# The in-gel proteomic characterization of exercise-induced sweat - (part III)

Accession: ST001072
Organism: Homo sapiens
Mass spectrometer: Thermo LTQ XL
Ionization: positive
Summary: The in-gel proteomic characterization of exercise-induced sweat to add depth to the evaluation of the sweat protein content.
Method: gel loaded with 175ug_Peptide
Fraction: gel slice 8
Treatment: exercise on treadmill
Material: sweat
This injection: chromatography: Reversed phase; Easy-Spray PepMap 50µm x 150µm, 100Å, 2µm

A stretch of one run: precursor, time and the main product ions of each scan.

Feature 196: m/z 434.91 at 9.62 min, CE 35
283.17 [67], 298.90 [120], 320.46 [60], 323.05 [82], 337.15 [77], 340.83 [999], 345.98 [80], 354.63 [113], 358.06 [71], 358.89 [92], 360.17 [81], 388.45 [74], 393.87 [83], 414.94 [116], 416.33 [701], 417.08 [705], 417.94 [213], 434.61 [90]

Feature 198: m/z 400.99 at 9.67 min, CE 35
286.75 [67], 294.55 [10], 300.98 [14], 307.01 [27], 314.91 [12], 323.00 [12], 356.98 [12], 357.86 [13], 381.05 [38], 382.32 [84], 382.95 [175], 384.05 [116], 384.96 [999], 386.02 [220], 386.86 [14], 400.67 [14]

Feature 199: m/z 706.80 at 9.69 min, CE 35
423.97 [230], 424.96 [166], 549.03 [155], 556.18 [175], 568.81 [165], 570.88 [459], 591.86 [456], 592.47 [302], 593.09 [616], 612.65 [349], 631.96 [178], 647.90 [194], 671.17 [301], 674.84 [174], 687.37 [164], 688.54 [999], 689.75 [209], 706.40 [290]

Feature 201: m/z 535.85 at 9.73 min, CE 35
393.13 [20], 398.99 [31], 421.19 [138], 421.95 [999], 438.61 [36], 439.27 [146], 439.92 [191], 440.85 [26], 463.94 [23], 471.21 [19], 473.91 [24], 492.03 [38], 516.85 [156], 517.87 [211], 519.04 [140], 520.21 [128], 521.13 [48], 536.06 [30]

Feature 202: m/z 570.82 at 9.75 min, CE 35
300.79 [120], 432.62 [103], 435.99 [285], 436.89 [910], 455.80 [161], 458.10 [95], 458.96 [513], 476.49 [167], 478.98 [458], 484.73 [125], 487.00 [99], 525.79 [119], 529.09 [371], 544.79 [94], 552.02 [167], 554.20 [648], 554.95 [999], 555.63 [477]

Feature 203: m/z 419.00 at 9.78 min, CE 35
283.06 [63], 304.85 [173], 324.38 [41], 325.03 [189], 329.38 [51], 330.25 [35], 331.08 [20], 335.35 [21], 336.09 [18], 342.59 [51], 359.38 [15], 375.05 [60], 377.93 [36], 388.81 [21], 400.45 [165], 401.06 [999], 402.06 [80], 403.06 [251]

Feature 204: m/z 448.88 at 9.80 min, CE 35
159.16 [200], 313.12 [160], 323.89 [95], 334.84 [105], 354.91 [535], 358.12 [138], 368.34 [72], 390.54 [74], 396.07 [75], 416.97 [67], 419.38 [68], 420.52 [63], 421.30 [91], 430.12 [276], 430.86 [999], 431.62 [89], 432.24 [138], 448.90 [70]

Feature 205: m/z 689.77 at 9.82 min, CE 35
545.45 [90], 554.33 [197], 555.04 [154], 576.08 [371], 577.03 [625], 584.17 [90], 592.03 [70], 593.08 [160], 593.95 [116], 595.71 [230], 596.41 [249], 597.06 [118], 602.10 [72], 660.81 [75], 672.02 [316], 672.80 [999], 673.59 [196], 676.42 [111]

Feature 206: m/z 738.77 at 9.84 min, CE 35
475.17 [106], 527.28 [98], 602.31 [412], 603.20 [169], 620.68 [119], 622.75 [133], 623.87 [999], 624.85 [596], 639.81 [116], 644.92 [992], 656.67 [133], 674.60 [233], 693.87 [130], 702.13 [121], 716.13 [169], 719.62 [126], 720.74 [987], 721.92 [505]

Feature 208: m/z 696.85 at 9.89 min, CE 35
321.93 [18], 492.12 [16], 560.16 [167], 560.88 [999], 576.49 [17], 581.73 [32], 582.85 [139], 600.56 [17], 602.52 [35], 611.85 [42], 612.49 [29], 619.97 [27], 624.65 [16], 631.40 [30], 667.28 [23], 678.34 [189], 679.33 [33], 696.86 [50]

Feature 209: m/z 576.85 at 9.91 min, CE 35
281.07 [52], 404.96 [52], 439.91 [185], 440.95 [242], 462.24 [154], 463.06 [200], 480.05 [95], 481.77 [82], 482.92 [419], 489.05 [78], 502.44 [52], 515.01 [80], 530.18 [52], 540.05 [88], 540.98 [109], 557.48 [169], 558.67 [999], 559.73 [162]

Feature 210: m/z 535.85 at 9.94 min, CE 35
354.89 [16], 421.79 [999], 422.52 [23], 424.14 [15], 438.61 [35], 439.73 [299], 441.86 [47], 442.70 [14], 450.73 [17], 479.81 [14], 491.81 [17], 502.55 [18], 517.27 [69], 518.00 [165], 519.04 [121], 520.05 [65], 521.20 [22], 535.60 [30]
